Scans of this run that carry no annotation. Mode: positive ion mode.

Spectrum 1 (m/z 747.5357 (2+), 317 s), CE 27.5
peak 133.0863 I=1.00, peak 177.1127 I=0.27, peak 117.0916 I=0.16, peak 221.1391 I=0.11, peak 184.0740 I=0.09, peak 131.0708 I=0.08, peak 111.1173 I=0.05, peak 357.1473 I=0.05, peak 161.1172 I=0.04, peak 306.8525 I=0.04, peak 1135.4208 I=0.04, peak 219.1227 I=0.04, peak 220.8613 I=0.04, peak 162.1353 I=0.04, peak 125.1331 I=0.03, peak 175.0968 I=0.03, peak 918.8481 I=0.03, peak 124.0811 I=0.03, peak 510.5610 I=0.03, peak 330.2105 I=0.03, peak 183.2673 I=0.03, peak 623.2369 I=0.03, peak 573.0264 I=0.03, peak 221.7383 I=0.03, peak 179.4417 I=0.03, peak 108.3726 I=0.03, peak 273.6185 I=0.03, peak 237.0812 I=0.03

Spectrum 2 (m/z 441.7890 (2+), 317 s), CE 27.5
peak 216.1234 I=1.00, peak 102.0920 I=1.00, peak 357.1480 I=0.91, peak 334.7280 I=0.89, peak 123.1173 I=0.76, peak 220.9348 I=0.57, peak 441.7894 I=0.38, peak 284.6840 I=0.36, peak 66.3528 I=0.33, peak 90.9773 I=0.32, peak 234.1780 I=0.32, peak 585.3761 I=0.32, peak 202.1074 I=0.30, peak 184.1337 I=0.30, peak 485.2880 I=0.29, peak 81.0706 I=0.25, peak 288.9228 I=0.25, peak 391.7446 I=0.22, peak 335.2300 I=0.22, peak 184.1704 I=0.22, peak 284.1866 I=0.20, peak 96.9643 I=0.19, peak 84.0814 I=0.15, peak 285.1823 I=0.11, peak 699.4063 I=0.11, peak 245.1498 I=0.10, peak 291.1945 I=0.10, peak 159.0655 I=0.09

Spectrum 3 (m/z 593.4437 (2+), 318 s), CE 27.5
peak 89.0604 I=1.00, peak 133.0863 I=0.83, peak 177.1125 I=0.33, peak 87.0448 I=0.17, peak 149.1175 I=0.15, peak 85.1019 I=0.14, peak 97.1017 I=0.10, peak 117.0915 I=0.09, peak 221.1390 I=0.08, peak 131.0706 I=0.07, peak 83.0862 I=0.07, peak 124.0810 I=0.07, peak 102.0681 I=0.05, peak 107.0708 I=0.05, peak 96.9623 I=0.05, peak 111.1173 I=0.04, peak 146.0940 I=0.04, peak 155.0993 I=0.04, peak 285.0106 I=0.04, peak 95.0862 I=0.03, peak 355.0701 I=0.03, peak 283.1757 I=0.03, peak 134.0896 I=0.03, peak 265.1649 I=0.03, peak 175.0970 I=0.03, peak 96.9657 I=0.03, peak 199.1257 I=0.03, peak 121.1227 I=0.03

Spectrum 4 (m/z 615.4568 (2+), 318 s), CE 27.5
peak 89.0604 I=1.00, peak 133.0863 I=0.99, peak 177.1125 I=0.36, peak 87.0447 I=0.23, peak 149.1176 I=0.16, peak 85.1019 I=0.13, peak 117.0915 I=0.12, peak 221.1388 I=0.12, peak 155.0994 I=0.08, peak 97.1017 I=0.07, peak 124.0810 I=0.06, peak 102.0681 I=0.06, peak 107.0708 I=0.05, peak 96.9626 I=0.05, peak 131.0708 I=0.05, peak 265.1653 I=0.05, peak 146.0941 I=0.05, peak 175.0968 I=0.05, peak 283.1758 I=0.05, peak 199.1255 I=0.04, peak 134.0897 I=0.04, peak 343.1315 I=0.04, peak 111.1173 I=0.03, peak 327.2021 I=0.03, peak 121.1227 I=0.03, peak 239.1490 I=0.02, peak 164.1049 I=0.02, peak 113.0603 I=0.02

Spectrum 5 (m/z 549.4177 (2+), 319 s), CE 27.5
peak 89.0604 I=1.00, peak 133.0863 I=0.77, peak 177.1126 I=0.33, peak 85.1019 I=0.18, peak 87.0447 I=0.17, peak 149.1176 I=0.17, peak 117.0916 I=0.09, peak 102.0682 I=0.08, peak 221.1390 I=0.08, peak 83.0863 I=0.08, peak 97.1018 I=0.07, peak 80.0552 I=0.06, peak 283.1753 I=0.06, peak 107.0708 I=0.05, peak 124.0812 I=0.05, peak 155.0996 I=0.05, peak 131.0706 I=0.05, peak 96.9654 I=0.04, peak 265.1654 I=0.04, peak 96.9619 I=0.04, peak 111.1174 I=0.03, peak 199.1257 I=0.03, peak 549.4114 I=0.03, peak 121.1228 I=0.03, peak 99.1175 I=0.03, peak 379.2364 I=0.03, peak 95.0862 I=0.02, peak 296.9904 I=0.02

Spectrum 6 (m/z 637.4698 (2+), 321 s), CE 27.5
peak 133.0863 I=1.00, peak 89.0604 I=0.96, peak 581.2442 I=0.49, peak 177.1126 I=0.39, peak 525.1813 I=0.25, peak 149.1176 I=0.15, peak 117.0915 I=0.14, peak 131.0708 I=0.08, peak 124.0811 I=0.07, peak 221.1390 I=0.07, peak 393.0875 I=0.07, peak 97.1018 I=0.07, peak 337.0242 I=0.05, peak 102.0681 I=0.05, peak 155.0995 I=0.05, peak 283.1760 I=0.04, peak 175.0969 I=0.04, peak 96.9624 I=0.04, peak 111.1173 I=0.04, peak 121.1226 I=0.04, peak 146.0941 I=0.04, peak 327.2005 I=0.04, peak 469.1195 I=0.04, peak 107.0708 I=0.03, peak 161.1176 I=0.03, peak 199.1260 I=0.03, peak 309.1918 I=0.03, peak 131.1069 I=0.02

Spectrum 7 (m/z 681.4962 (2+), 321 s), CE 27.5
peak 133.0863 I=1.00, peak 177.1126 I=0.43, peak 117.0915 I=0.16, peak 149.1176 I=0.11, peak 221.1388 I=0.10, peak 102.0682 I=0.08, peak 97.1017 I=0.08, peak 131.0708 I=0.07, peak 96.9637 I=0.07, peak 111.1176 I=0.07, peak 199.1258 I=0.07, peak 124.0812 I=0.06, peak 175.0970 I=0.06, peak 121.1228 I=0.05, peak 283.1758 I=0.05, peak 146.0941 I=0.05, peak 155.0996 I=0.04, peak 113.0603 I=0.03, peak 184.0740 I=0.03, peak 265.1656 I=0.03, peak 161.1178 I=0.02, peak 131.1070 I=0.02, peak 219.1229 I=0.02, peak 425.3267 I=0.02, peak 134.0896 I=0.02, peak 1159.1329 I=0.02, peak 115.0758 I=0.02, peak 135.1019 I=0.02

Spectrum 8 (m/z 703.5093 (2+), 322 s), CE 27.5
peak 133.0864 I=1.00, peak 177.1126 I=0.34, peak 184.0740 I=0.14, peak 367.0799 I=0.12, peak 117.0917 I=0.12, peak 221.1390 I=0.09, peak 288.9222 I=0.08, peak 131.0707 I=0.08, peak 124.0811 I=0.08, peak 226.9521 I=0.07, peak 149.1177 I=0.06, peak 97.1018 I=0.06, peak 199.1259 I=0.06, peak 102.0682 I=0.05, peak 175.0970 I=0.05, peak 111.1174 I=0.04, peak 113.0604 I=0.04, peak 499.0797 I=0.04, peak 431.1697 I=0.04, peak 203.1277 I=0.04, peak 155.0995 I=0.03, peak 164.9210 I=0.03, peak 146.0943 I=0.03, peak 161.1173 I=0.03, peak 134.0898 I=0.03, peak 833.5938 I=0.03, peak 121.1228 I=0.03, peak 580.5470 I=0.02

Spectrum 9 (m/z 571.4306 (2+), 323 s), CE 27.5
peak 89.0604 I=1.00, peak 133.0863 I=0.96, peak 177.1126 I=0.39, peak 87.0447 I=0.21, peak 85.1019 I=0.17, peak 149.1176 I=0.16, peak 124.0811 I=0.10, peak 131.0707 I=0.09, peak 97.1018 I=0.09, peak 117.0916 I=0.08, peak 102.0682 I=0.08, peak 107.0710 I=0.07, peak 221.1388 I=0.06, peak 155.0994 I=0.05, peak 80.0552 I=0.05, peak 96.9638 I=0.04, peak 199.1262 I=0.04, peak 121.1228 I=0.04, peak 283.1758 I=0.04, peak 164.9211 I=0.04, peak 99.1175 I=0.03, peak 125.1331 I=0.03, peak 83.0863 I=0.03, peak 265.1652 I=0.03, peak 111.1173 I=0.02, peak 146.0942 I=0.02, peak 134.0897 I=0.02, peak 175.0971 I=0.02

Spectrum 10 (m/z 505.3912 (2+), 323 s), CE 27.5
peak 89.0604 I=1.00, peak 133.0863 I=0.91, peak 177.1125 I=0.33, peak 232.9083 I=0.29, peak 71.0864 I=0.21, peak 300.8957 I=0.18, peak 379.2357 I=0.16, peak 102.0921 I=0.16, peak 149.1176 I=0.16, peak 85.1019 I=0.16, peak 87.0448 I=0.14, peak 164.9208 I=0.14, peak 80.0552 I=0.10, peak 107.0708 I=0.09, peak 221.1389 I=0.09, peak 216.9235 I=0.09, peak 102.0680 I=0.08, peak 385.1797 I=0.07, peak 73.0655 I=0.07, peak 117.0915 I=0.07, peak 97.1017 I=0.06, peak 340.3216 I=0.06, peak 80.9486 I=0.06, peak 83.0862 I=0.06, peak 341.3246 I=0.06, peak 159.0631 I=0.06, peak 135.1171 I=0.06, peak 123.1174 I=0.05

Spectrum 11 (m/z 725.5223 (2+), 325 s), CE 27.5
peak 133.0863 I=1.00, peak 177.1128 I=0.34, peak 300.8961 I=0.17, peak 117.0917 I=0.16, peak 335.1259 I=0.10, peak 413.2674 I=0.08, peak 102.0681 I=0.07, peak 306.8521 I=0.07, peak 221.1393 I=0.07, peak 385.8737 I=0.07, peak 317.8859 I=0.07, peak 368.8830 I=0.06, peak 453.1686 I=0.05, peak 131.0708 I=0.05, peak 111.1173 I=0.05, peak 232.8976 I=0.05, peak 149.1175 I=0.05, peak 164.9208 I=0.05, peak 175.0967 I=0.04, peak 124.0808 I=0.04, peak 199.1260 I=0.04, peak 379.2369 I=0.04, peak 521.1633 I=0.04, peak 540.5656 I=0.04, peak 385.1779 I=0.04, peak 482.6371 I=0.04, peak 508.0219 I=0.03, peak 225.6503 I=0.03

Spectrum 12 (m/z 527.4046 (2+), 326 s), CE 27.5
peak 89.0604 I=1.00, peak 133.0863 I=0.87, peak 177.1125 I=0.30, peak 149.1177 I=0.18, peak 85.1019 I=0.17, peak 87.0448 I=0.15, peak 164.9210 I=0.13, peak 102.0682 I=0.11, peak 275.0086 I=0.10, peak 117.0917 I=0.08, peak 124.0811 I=0.08, peak 107.0710 I=0.07, peak 83.0863 I=0.06, peak 221.1391 I=0.06, peak 80.0552 I=0.06, peak 97.1019 I=0.06, peak 96.9654 I=0.06, peak 73.0655 I=0.05, peak 155.0993 I=0.05, peak 327.2025 I=0.05, peak 306.8529 I=0.05, peak 146.0941 I=0.05, peak 199.1258 I=0.04, peak 96.9617 I=0.04, peak 134.0898 I=0.04, peak 121.1229 I=0.04, peak 73.0292 I=0.04, peak 283.1763 I=0.04

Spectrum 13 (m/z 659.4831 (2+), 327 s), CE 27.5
peak 133.0864 I=1.00, peak 177.1126 I=0.35, peak 149.1176 I=0.14, peak 117.0916 I=0.13, peak 102.0681 I=0.07, peak 221.1385 I=0.07, peak 97.1019 I=0.06, peak 131.0709 I=0.06, peak 199.1259 I=0.05, peak 175.0972 I=0.04, peak 121.1229 I=0.04, peak 96.9630 I=0.04, peak 124.0811 I=0.04, peak 327.2021 I=0.04, peak 283.1761 I=0.03, peak 107.0708 I=0.03, peak 161.1178 I=0.03, peak 265.1653 I=0.03, peak 111.1175 I=0.03, peak 155.0996 I=0.03, peak 146.0943 I=0.02, peak 309.1917 I=0.02, peak 95.0863 I=0.02, peak 134.0897 I=0.02, peak 219.1232 I=0.02, peak 130.0869 I=0.02, peak 113.0603 I=0.02, peak 153.5998 I=0.02

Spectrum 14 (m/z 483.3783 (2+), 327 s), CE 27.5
peak 113.0004 I=1.00, peak 133.0863 I=0.35, peak 89.0604 I=0.35, peak 173.0578 I=0.16, peak 177.1125 I=0.11, peak 71.0864 I=0.09, peak 83.0499 I=0.07, peak 101.0603 I=0.07, peak 231.0634 I=0.07, peak 149.1176 I=0.07, peak 85.1020 I=0.06, peak 357.1472 I=0.05, peak 87.0448 I=0.04, peak 119.0708 I=0.04, peak 283.1748 I=0.04, peak 135.1171 I=0.03, peak 107.0708 I=0.03, peak 71.0499 I=0.03, peak 97.1018 I=0.03, peak 80.9486 I=0.02, peak 124.0811 I=0.02, peak 83.0863 I=0.02, peak 121.1227 I=0.02, peak 102.0682 I=0.02, peak 221.1388 I=0.02, peak 284.1798 I=0.02, peak 117.0914 I=0.02, peak 288.9225 I=0.02

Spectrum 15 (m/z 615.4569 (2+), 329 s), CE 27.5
peak 133.0864 I=1.00, peak 89.0604 I=0.99, peak 177.1125 I=0.35, peak 87.0448 I=0.22, peak 85.1019 I=0.18, peak 149.1176 I=0.14, peak 117.0915 I=0.11, peak 97.1019 I=0.08, peak 221.1388 I=0.07, peak 124.0812 I=0.07, peak 131.0707 I=0.06, peak 102.0681 I=0.06, peak 107.0708 I=0.05, peak 199.1256 I=0.05, peak 155.0994 I=0.04, peak 146.0944 I=0.04, peak 175.0969 I=0.04, peak 111.1174 I=0.04, peak 343.1322 I=0.04, peak 283.1756 I=0.03, peak 327.2021 I=0.03, peak 96.9622 I=0.03, peak 134.0896 I=0.03, peak 121.1228 I=0.02, peak 130.0868 I=0.02, peak 161.1176 I=0.02, peak 265.1653 I=0.02, peak 309.1911 I=0.02

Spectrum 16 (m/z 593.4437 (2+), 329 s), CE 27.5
peak 89.0604 I=1.00, peak 133.0863 I=0.92, peak 177.1126 I=0.35, peak 87.0448 I=0.18, peak 149.1176 I=0.15, peak 85.1019 I=0.15, peak 117.0915 I=0.13, peak 124.0810 I=0.08, peak 221.1389 I=0.08, peak 102.0682 I=0.08, peak 97.1018 I=0.07, peak 199.1256 I=0.06, peak 155.0993 I=0.05, peak 107.0709 I=0.05, peak 131.0706 I=0.05, peak 96.9637 I=0.05, peak 83.0864 I=0.04, peak 283.1757 I=0.04, peak 175.0970 I=0.04, peak 111.1175 I=0.04, peak 99.1174 I=0.03, peak 265.1652 I=0.03, peak 121.1227 I=0.03, peak 168.1071 I=0.03, peak 146.0941 I=0.02, peak 134.0897 I=0.02, peak 159.1019 I=0.02, peak 131.1072 I=0.02

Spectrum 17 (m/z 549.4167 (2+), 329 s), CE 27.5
peak 89.0604 I=1.00, peak 133.0863 I=0.94, peak 133.1016 I=0.54, peak 549.4109 I=0.38, peak 177.1126 I=0.36, peak 145.1015 I=0.22, peak 85.1019 I=0.21, peak 149.1176 I=0.19, peak 119.0861 I=0.19, peak 87.0447 I=0.18, peak 173.1329 I=0.18, peak 135.1172 I=0.16, peak 121.1017 I=0.16, peak 109.1018 I=0.14, peak 137.0965 I=0.14, peak 147.1172 I=0.14, peak 157.1017 I=0.13, peak 197.1329 I=0.12, peak 175.1484 I=0.11, peak 95.0863 I=0.11, peak 211.1484 I=0.10, peak 117.0916 I=0.10, peak 171.1171 I=0.10, peak 199.1486 I=0.10, peak 159.1172 I=0.10, peak 124.0811 I=0.09, peak 102.0682 I=0.09, peak 105.0705 I=0.09

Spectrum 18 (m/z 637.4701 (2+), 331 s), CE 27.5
peak 133.0863 I=1.00, peak 89.0605 I=0.99, peak 581.2441 I=0.84, peak 525.1817 I=0.39, peak 177.1126 I=0.39, peak 149.1177 I=0.17, peak 117.0916 I=0.13, peak 393.0876 I=0.13, peak 221.1392 I=0.09, peak 124.0811 I=0.09, peak 337.0244 I=0.08, peak 102.0681 I=0.08, peak 131.0708 I=0.07, peak 97.1019 I=0.06, peak 111.1174 I=0.05, peak 107.0709 I=0.05, peak 96.9650 I=0.05, peak 283.1757 I=0.05, peak 175.0971 I=0.04, peak 199.1259 I=0.04, peak 121.1228 I=0.04, peak 155.0995 I=0.04, peak 265.1654 I=0.03, peak 469.1192 I=0.03, peak 113.0602 I=0.03, peak 525.1438 I=0.03, peak 222.8798 I=0.03, peak 203.1279 I=0.03

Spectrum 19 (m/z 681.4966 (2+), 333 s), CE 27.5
peak 133.0863 I=1.00, peak 177.1126 I=0.50, peak 117.0915 I=0.15, peak 124.0810 I=0.15, peak 96.9646 I=0.13, peak 149.1176 I=0.12, peak 97.1018 I=0.12, peak 645.6292 I=0.08, peak 155.0994 I=0.07, peak 146.0943 I=0.07, peak 381.3852 I=0.07, peak 175.0968 I=0.07, peak 221.1388 I=0.06, peak 121.1228 I=0.05, peak 164.9209 I=0.05, peak 131.0708 I=0.05, peak 134.0897 I=0.05, peak 184.0739 I=0.05, peak 111.1174 I=0.05, peak 102.0683 I=0.05, peak 618.1463 I=0.04, peak 161.1176 I=0.04, peak 903.3340 I=0.04, peak 113.0603 I=0.04, peak 534.5967 I=0.03, peak 103.3195 I=0.03, peak 609.4509 I=0.03, peak 168.1071 I=0.03

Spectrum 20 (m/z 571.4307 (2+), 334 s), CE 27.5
peak 89.0604 I=1.00, peak 133.0863 I=0.94, peak 177.1125 I=0.33, peak 149.1175 I=0.17, peak 85.1019 I=0.17, peak 87.0447 I=0.17, peak 124.0810 I=0.11, peak 117.0914 I=0.09, peak 221.1389 I=0.08, peak 107.0709 I=0.06, peak 102.0680 I=0.06, peak 97.1018 I=0.05, peak 199.1254 I=0.05, peak 283.1758 I=0.05, peak 155.0995 I=0.04, peak 131.0707 I=0.04, peak 121.1227 I=0.04, peak 111.1174 I=0.04, peak 146.0941 I=0.04, peak 83.0863 I=0.03, peak 175.0968 I=0.03, peak 265.1650 I=0.03, peak 164.9206 I=0.03, peak 80.0551 I=0.03, peak 131.1070 I=0.02, peak 309.1907 I=0.02, peak 134.0897 I=0.02, peak 96.9640 I=0.02

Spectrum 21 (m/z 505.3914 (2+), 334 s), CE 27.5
peak 89.0604 I=1.00, peak 133.0863 I=0.88, peak 177.1125 I=0.30, peak 85.1019 I=0.21, peak 232.9083 I=0.21, peak 71.0863 I=0.19, peak 149.1177 I=0.15, peak 87.0448 I=0.14, peak 300.8958 I=0.12, peak 164.9207 I=0.12, peak 216.9232 I=0.12, peak 102.0919 I=0.11, peak 379.2352 I=0.09, peak 107.0708 I=0.09, peak 348.1804 I=0.08, peak 73.0292 I=0.07, peak 221.1387 I=0.07, peak 117.0915 I=0.07, peak 96.9645 I=0.07, peak 404.2430 I=0.06, peak 131.0706 I=0.06, peak 73.0656 I=0.06, peak 341.3250 I=0.06, peak 226.9519 I=0.05, peak 80.0552 I=0.05, peak 102.0681 I=0.05, peak 385.1785 I=0.05, peak 124.0809 I=0.05

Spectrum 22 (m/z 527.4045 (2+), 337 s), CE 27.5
peak 89.0604 I=1.00, peak 133.0863 I=0.88, peak 177.1126 I=0.35, peak 85.1019 I=0.20, peak 149.1176 I=0.18, peak 87.0448 I=0.15, peak 221.1388 I=0.09, peak 124.0811 I=0.08, peak 102.0681 I=0.07, peak 117.0915 I=0.07, peak 107.0708 I=0.06, peak 164.9209 I=0.06, peak 73.0657 I=0.05, peak 155.0994 I=0.05, peak 83.0863 I=0.05, peak 131.0706 I=0.05, peak 97.1019 I=0.04, peak 80.0552 I=0.04, peak 306.8534 I=0.04, peak 327.2021 I=0.04, peak 283.1755 I=0.03, peak 121.1227 I=0.03, peak 111.1173 I=0.03, peak 73.0292 I=0.03, peak 134.0896 I=0.03, peak 99.1174 I=0.03, peak 199.1257 I=0.03, peak 265.1652 I=0.03

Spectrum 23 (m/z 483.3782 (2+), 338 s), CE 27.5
peak 89.0604 I=1.00, peak 133.0863 I=0.87, peak 177.1124 I=0.30, peak 71.0864 I=0.16, peak 85.1019 I=0.16, peak 149.1177 I=0.16, peak 87.0448 I=0.14, peak 357.1484 I=0.13, peak 135.1173 I=0.09, peak 83.0862 I=0.08, peak 107.0708 I=0.07, peak 96.9620 I=0.07, peak 73.0656 I=0.06, peak 96.9655 I=0.06, peak 90.0638 I=0.06, peak 97.1019 I=0.06, peak 124.0812 I=0.06, peak 80.0551 I=0.06, peak 102.0682 I=0.06, peak 283.1760 I=0.05, peak 221.1393 I=0.05, peak 90.9774 I=0.05, peak 69.0707 I=0.04, peak 113.0004 I=0.04, peak 134.0895 I=0.04, peak 288.9233 I=0.04, peak 220.9355 I=0.04, peak 80.9486 I=0.04

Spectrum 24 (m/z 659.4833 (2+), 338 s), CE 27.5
peak 133.0863 I=1.00, peak 177.1126 I=0.37, peak 117.0915 I=0.16, peak 96.9645 I=0.13, peak 149.1175 I=0.13, peak 221.1390 I=0.12, peak 131.0707 I=0.07, peak 124.0810 I=0.07, peak 102.0681 I=0.07, peak 175.0971 I=0.06, peak 164.9210 I=0.06, peak 155.0993 I=0.06, peak 97.1018 I=0.05, peak 111.1173 I=0.05, peak 448.7829 I=0.05, peak 168.1077 I=0.05, peak 107.0711 I=0.05, peak 700.3150 I=0.05, peak 719.3459 I=0.05, peak 283.1758 I=0.05, peak 265.1650 I=0.04, peak 134.0900 I=0.04, peak 146.0940 I=0.04, peak 443.4949 I=0.04, peak 620.6198 I=0.04, peak 113.0603 I=0.04, peak 816.0121 I=0.03, peak 256.5492 I=0.03

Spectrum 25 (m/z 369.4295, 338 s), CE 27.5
peak 369.4293 I=1.00, peak 327.0788 I=0.43, peak 164.9209 I=0.15, peak 232.9088 I=0.04, peak 107.9673 I=0.04, peak 80.9485 I=0.04, peak 90.9773 I=0.03, peak 324.3273 I=0.02, peak 102.0918 I=0.02, peak 328.0825 I=0.02, peak 96.9649 I=0.01, peak 57.0707 I=0.01, peak 109.1019 I=0.01, peak 95.0863 I=0.01, peak 297.2794 I=0.01, peak 81.0705 I=0.01, peak 153.0706 I=0.01, peak 123.1172 I=0.01, peak 83.0863 I=0.01, peak 309.1673 I=0.01, peak 67.0235 I=0.01, peak 341.9095 I=0.01, peak 224.0438 I=0.01, peak 137.0961 I=0.01, peak 96.9224 I=0.01, peak 69.0708 I=0.01, peak 348.0659 I=0.01, peak 150.1621 I=0.01

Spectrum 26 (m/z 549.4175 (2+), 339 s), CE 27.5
peak 89.0604 I=1.00, peak 133.0863 I=0.85, peak 177.1126 I=0.32, peak 85.1019 I=0.17, peak 149.1176 I=0.16, peak 87.0448 I=0.15, peak 117.0915 I=0.08, peak 549.4135 I=0.08, peak 102.0682 I=0.07, peak 97.1018 I=0.07, peak 221.1393 I=0.07, peak 107.0707 I=0.06, peak 80.0552 I=0.06, peak 155.0994 I=0.05, peak 135.1173 I=0.05, peak 199.1258 I=0.05, peak 83.0863 I=0.05, peak 131.0707 I=0.04, peak 95.0863 I=0.04, peak 146.0941 I=0.04, peak 124.0812 I=0.04, peak 145.1018 I=0.04, peak 109.1018 I=0.04, peak 111.1175 I=0.04, peak 121.1228 I=0.04, peak 137.0963 I=0.04, peak 173.1330 I=0.03, peak 283.1761 I=0.03

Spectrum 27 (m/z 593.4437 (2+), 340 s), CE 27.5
peak 89.0604 I=1.00, peak 133.0863 I=0.94, peak 177.1126 I=0.39, peak 85.1019 I=0.19, peak 87.0448 I=0.17, peak 149.1177 I=0.15, peak 117.0916 I=0.13, peak 124.0811 I=0.09, peak 96.9650 I=0.09, peak 102.0681 I=0.08, peak 107.0709 I=0.08, peak 131.0706 I=0.07, peak 457.1856 I=0.07, peak 97.1018 I=0.06, peak 221.1389 I=0.06, peak 175.0970 I=0.06, peak 121.1228 I=0.06, peak 111.1174 I=0.06, peak 199.1259 I=0.05, peak 83.0863 I=0.05, peak 155.0995 I=0.05, peak 265.1652 I=0.04, peak 283.1758 I=0.04, peak 161.1177 I=0.04, peak 115.0760 I=0.03, peak 90.9774 I=0.03, peak 113.0602 I=0.03, peak 95.0862 I=0.03

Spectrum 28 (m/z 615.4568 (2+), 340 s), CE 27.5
peak 133.0863 I=1.00, peak 89.0604 I=0.85, peak 177.1126 I=0.41, peak 87.0447 I=0.21, peak 85.1019 I=0.12, peak 149.1177 I=0.11, peak 221.1391 I=0.10, peak 117.0915 I=0.09, peak 96.9625 I=0.09, peak 343.1321 I=0.07, peak 97.1018 I=0.07, peak 131.0707 I=0.06, peak 124.0811 I=0.06, peak 102.0681 I=0.05, peak 107.0707 I=0.05, peak 615.4588 I=0.05, peak 265.1654 I=0.05, peak 121.1229 I=0.05, peak 199.1258 I=0.04, peak 111.1175 I=0.04, peak 155.0991 I=0.04, peak 134.0897 I=0.04, peak 96.9659 I=0.04, peak 164.9209 I=0.04, peak 283.1765 I=0.04, peak 309.1915 I=0.03, peak 175.0968 I=0.03, peak 239.1496 I=0.03

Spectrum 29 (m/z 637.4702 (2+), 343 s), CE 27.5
peak 581.2440 I=1.00, peak 525.1815 I=0.49, peak 133.0863 I=0.27, peak 89.0604 I=0.24, peak 393.0868 I=0.16, peak 177.1126 I=0.12, peak 469.1191 I=0.09, peak 337.0242 I=0.09, peak 149.1176 I=0.05, peak 117.0915 I=0.04, peak 641.3010 I=0.03, peak 96.9626 I=0.03, peak 453.1439 I=0.03, peak 221.1386 I=0.03, peak 397.0820 I=0.02, peak 102.0680 I=0.02, peak 124.0811 I=0.02, peak 97.1017 I=0.02, peak 147.1174 I=0.02, peak 131.0704 I=0.02, peak 239.0469 I=0.02, peak 290.8670 I=0.02, peak 175.0973 I=0.02, peak 107.0708 I=0.02, peak 96.9659 I=0.01, peak 113.0600 I=0.01, peak 111.1174 I=0.01, peak 283.1754 I=0.01

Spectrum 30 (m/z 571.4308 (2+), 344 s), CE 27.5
peak 89.0604 I=1.00, peak 133.0863 I=0.92, peak 177.1126 I=0.31, peak 149.1176 I=0.19, peak 87.0448 I=0.18, peak 85.1019 I=0.17, peak 97.1019 I=0.08, peak 221.1386 I=0.08, peak 131.0709 I=0.07, peak 117.0915 I=0.07, peak 102.0682 I=0.06, peak 124.0810 I=0.06, peak 107.0710 I=0.06, peak 164.9212 I=0.06, peak 199.1261 I=0.05, peak 111.1174 I=0.05, peak 513.0942 I=0.04, peak 155.0994 I=0.04, peak 327.2024 I=0.04, peak 99.1174 I=0.03, peak 88.0764 I=0.03, peak 83.0863 I=0.03, peak 159.1020 I=0.03, peak 134.0897 I=0.03, peak 121.1230 I=0.03, peak 146.0944 I=0.03, peak 270.2805 I=0.03, peak 175.0972 I=0.03

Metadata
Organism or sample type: Homo sapiens
Acquired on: Thermo Q Exactive Orbitrap
Preparation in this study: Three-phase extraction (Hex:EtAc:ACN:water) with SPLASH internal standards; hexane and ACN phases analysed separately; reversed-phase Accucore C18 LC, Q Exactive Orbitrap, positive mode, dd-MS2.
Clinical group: healthy
Material: adipose tissue
Extract: acetonitrile phase (polar lipids)
Run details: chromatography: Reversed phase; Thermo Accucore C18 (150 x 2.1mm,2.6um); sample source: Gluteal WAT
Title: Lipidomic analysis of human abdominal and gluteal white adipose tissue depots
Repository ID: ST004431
